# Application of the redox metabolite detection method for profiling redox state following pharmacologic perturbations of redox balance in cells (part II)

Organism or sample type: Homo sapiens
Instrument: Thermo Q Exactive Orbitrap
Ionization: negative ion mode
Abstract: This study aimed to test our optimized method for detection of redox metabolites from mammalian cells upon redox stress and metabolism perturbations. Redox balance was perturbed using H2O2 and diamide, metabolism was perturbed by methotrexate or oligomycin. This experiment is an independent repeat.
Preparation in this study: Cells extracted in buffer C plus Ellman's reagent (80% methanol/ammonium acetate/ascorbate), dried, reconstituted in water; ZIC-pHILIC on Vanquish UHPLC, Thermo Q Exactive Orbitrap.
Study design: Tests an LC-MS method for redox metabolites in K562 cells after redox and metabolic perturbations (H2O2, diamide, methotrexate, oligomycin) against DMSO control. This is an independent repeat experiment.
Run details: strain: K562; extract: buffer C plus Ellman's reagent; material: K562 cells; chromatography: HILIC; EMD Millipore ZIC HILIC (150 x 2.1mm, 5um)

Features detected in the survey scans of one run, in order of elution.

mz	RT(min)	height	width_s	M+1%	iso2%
516.973	10.90	8.4e5	10	39	-
603.966	10.90	6.8e5	11	-	-
173.009	10.90	5.3e5	32	-	-
96.960	10.90	3.6e5	15	-	-
545.969	10.90	3.4e5	15	23	17
392.904	10.90	3.0e5	15	17	15
252.491	10.90	2.2e5	11	-	-
80.965	10.90	2.1e5	26	-	-
561.948	10.90	2.0e5	14	-	-
174.017	10.90	1.9e5	30	-	-
524.963	10.90	1.9e5	11	-	-
119.035	10.90	1.2e5	11	-	-
565.962	10.90	1.1e5	11	41	-
312.965	10.90	1.1e5	10	-	-
385.063	10.90	1.1e5	14	-	-
584.939	10.90	8.5e4	6	-	-
576.951	10.90	8.4e4	13	-	-
149.009	10.90	8.4e4	15	-	-
184.986	10.90	7.9e4	11	-	-
178.992	10.90	7.4e4	11	-	-
577.948	10.90	7.0e4	9	-	-
309.102	10.90	7.0e4	13	-	-
417.007	10.90	6.8e4	6	-	-
636.934	10.90	6.6e4	6	-	-
549.939	10.90	6.6e4	17	-	-
395.131	10.90	6.4e4	6	-	-
92.022	10.90	6.3e4	15	-	-
437.034	10.90	6.2e4	15	-	-
320.453	10.90	6.0e4	9	-	-
633.930	10.92	9.2e4	7	-	-
573.951	10.92	7.9e4	11	-	-
134.047	10.93	6.8e5	22	-	-
535.037	10.93	5.5e5	11	23	-
264.474	10.93	4.4e5	13	-	-
543.935	10.93	4.2e5	15	-	-
421.227	10.93	3.6e5	16	-	-
641.915	10.93	3.1e5	15	-	-
170.997	10.93	2.4e5	32	-	-
497.056	10.93	2.2e5	10	15	-
367.052	10.93	2.1e5	12	5	-
152.927	10.93	1.8e5	32	-	-
365.037	10.93	1.2e5	8	-	-
203.068	10.93	1.1e5	11	-	-
126.499	10.93	1.1e5	13	-	-
129.056	10.93	1.0e5	107	-	-
230.997	10.93	1.0e5	6	-	-
547.222	10.93	9.4e4	17	24	-
383.048	10.93	9.2e4	7	-	-
164.072	10.93	8.4e4	13	-	-
745.902	10.93	8.0e4	13	-	-
137.987	10.93	8.0e4	48	-	-
275.013	10.93	6.1e4	24	-	-
185.082	10.93	6.0e4	9	-	-
528.458	10.93	5.7e4	9	-	-
428.027	10.95	1.3e5	16	20	-
519.191	10.95	1.1e5	22	-	-
629.251	10.95	1.1e5	19	-	-
558.913	10.95	7.8e4	11	-	-
90.971	10.97	3.9e5	26	-	-
346.056	10.97	2.3e5	23	5	-
182.997	10.97	2.1e5	13	-	-
425.040	10.97	2.1e5	47	-	-
533.207	10.97	1.4e5	16	31	-
506.039	10.97	1.0e5	16	-	-
647.920	10.97	9.3e4	19	-	-
469.030	10.97	9.1e4	11	-	-
335.158	10.97	8.7e4	10	-	-
226.996	10.99	1.4e5	13	-	-
547.004	10.99	7.9e4	11	67	-
91.022	11.00	9.8e5	32	-	-
304.982	11.00	1.8e5	26	-	-
135.045	11.00	7.6e4	15	-	-
135.024	11.04	3.2e5	11	-	-
171.139	11.04	2.7e5	556	-	-
88.988	11.04	2.6e5	13	-	-
536.960	11.04	2.1e5	12	-	-
546.503	11.04	1.9e5	13	28	-
453.021	11.04	1.2e5	11	-	-
135.023	11.04	1.2e5	15	-	-
129.039	11.04	1.1e5	104	-	-
111.020	11.04	9.7e4	22	-	-
522.042	11.04	7.9e4	12	-	-
588.034	11.04	7.5e4	12	35	-
424.042	11.04	7.5e4	12	-	-
438.983	11.08	4.2e5	13	18	-
415.037	11.08	3.9e5	16	-	-
152.986	11.08	3.5e5	13	-	-
565.003	11.08	1.9e5	11	12	-
456.993	11.08	1.8e5	11	-	-
527.066	11.08	1.7e5	17	-	-
272.000	11.08	1.4e5	11	-	-
197.977	11.08	9.1e4	9	-	-
346.948	11.08	8.9e4	7	-	-
387.093	11.08	8.1e4	11	-	-
795.057	11.08	7.7e4	9	-	-
141.265	11.08	5.9e4	13	-	-
289.116	11.11	6.6e5	9	13	-
685.011	11.11	5.0e5	12	14	4
587.031	11.11	3.1e5	13	-	-
135.025	11.11	2.7e5	11	-	-
308.979	11.11	2.0e5	11	-	-
782.989	11.11	1.4e5	13	-	-
328.938	11.11	1.2e5	25	-	-
273.025	11.11	9.4e4	24	-	-
239.060	11.11	8.9e4	107	-	-
250.145	11.11	7.9e4	10	-	-
211.001	11.11	7.8e4	13	-	-
102.056	11.11	6.5e4	72	-	-
406.032	11.11	6.1e4	16	-	-
213.186	11.11	5.8e4	17	-	-
271.105	11.11	5.7e4	11	-	-
326.974	11.15	2.3e5	16	-	-
135.025	11.15	2.1e5	20	-	-
228.997	11.15	2.1e5	37	-	-
189.052	11.15	2.1e5	15	-	-
233.155	11.15	1.5e5	187	-	-
177.092	11.15	9.7e4	163	-	-
104.035	11.15	8.9e4	17	-	-
171.066	11.15	7.3e4	59	-	-
437.019	11.15	7.3e4	14	-	-
152.035	11.15	6.5e4	87	-	-
122.025	11.15	6.4e4	35	-	-
416.041	11.15	6.3e4	13	-	-
135.072	11.15	6.3e4	13	-	-
309.507	11.17	9.0e4	13	-	-
426.956	11.18	5.2e5	34	19	9
536.069	11.18	2.8e5	12	20	-
742.072	11.18	2.1e5	15	18	-
417.022	11.18	1.4e5	27	-	-
320.048	11.18	1.1e5	17	-	-
332.063	11.18	7.8e4	12	-	-
440.999	11.18	6.6e4	24	-	-
178.051	11.22	1.6e5	17	-	-
362.052	11.22	1.6e5	11	-	-
157.012	11.22	8.4e4	17	-	-
220.976	11.22	6.2e4	9	-	-
467.045	11.26	6.6e5	11	16	4
378.982	11.26	2.2e5	13	-	-
349.055	11.26	2.1e5	22	9	-
197.977	11.26	1.3e5	22	-	-
766.024	11.26	1.1e5	11	-	-
132.030	11.26	9.2e4	28	-	-
118.051	11.26	9.1e4	41	-	-
304.061	11.26	7.6e4	12	-	-
579.075	11.26	7.5e4	9	-	-
481.001	11.26	6.6e4	12	-	-
285.073	11.29	9.0e5	11	10	-
199.001	11.29	1.2e5	13	-	-
489.027	11.29	9.5e4	10	-	-
788.006	11.29	9.2e4	11	-	-
574.938	11.29	6.5e4	12	-	-
519.053	11.31	4.4e5	9	15	-
563.115	11.31	3.4e5	8	16	8
685.115	11.31	1.4e5	9	29	9
459.067	11.31	9.8e4	10	-	-
401.061	11.33	8.9e5	10	13	3
154.975	11.33	4.3e5	13	-	-
362.998	11.33	4.3e5	10	13	-
489.077	11.33	2.9e5	10	22	-
445.016	11.33	2.6e5	10	12	-
476.959	11.33	2.3e5	13	3	-
373.101	11.33	2.3e5	11	13	-
523.058	11.33	2.0e5	14	-	-
135.035	11.33	1.4e5	20	-	-
447.064	11.33	1.2e5	13	16	-
358.004	11.33	7.1e4	12	-	-
545.040	11.33	6.9e4	14	-	-
325.066	11.33	6.3e4	12	-	-
175.036	11.33	6.1e4	9	-	-
429.089	11.33	5.9e4	13	-	-
91.022	11.37	9.4e5	13	-	-
241.012	11.37	5.5e5	11	7	-
372.004	11.37	2.4e5	15	-	-
295.886	11.37	1.5e5	39	-	-
400.994	11.37	1.3e5	12	-	-
338.990	11.37	1.1e5	14	-	-
201.136	11.37	9.5e4	20	-	-
98.025	11.37	8.0e4	98	-	-
142.999	11.37	7.0e4	31	-	-
92.022	11.37	6.3e4	26	-	-
340.969	11.37	6.1e4	10	-	-
482.263	11.37	6.1e4	12	-	-
469.982	11.37	5.8e4	14	-	-
275.089	11.39	3.1e5	11	17	-
370.979	11.39	1.8e5	13	-	-
368.060	11.40	1.8e5	12	6	4
241.060	11.40	1.7e5	21	-	-
304.945	11.40	6.9e4	20	-	-
446.933	11.40	6.2e4	32	-	-
206.968	11.40	6.1e4	15	-	-
278.052	11.40	5.9e4	13	-	-
744.088	11.44	4.6e5	15	28	7
402.012	11.44	3.4e5	20	11	-
219.563	11.44	2.7e5	15	22	-
353.009	11.44	1.7e5	17	16	-
282.963	11.44	1.1e5	16	-	-
361.019	11.44	5.8e4	20	-	-
402.922	11.44	5.8e4	13	-	-
371.539	11.46	4.2e5	14	25	-
440.133	11.46	3.7e5	14	19	5
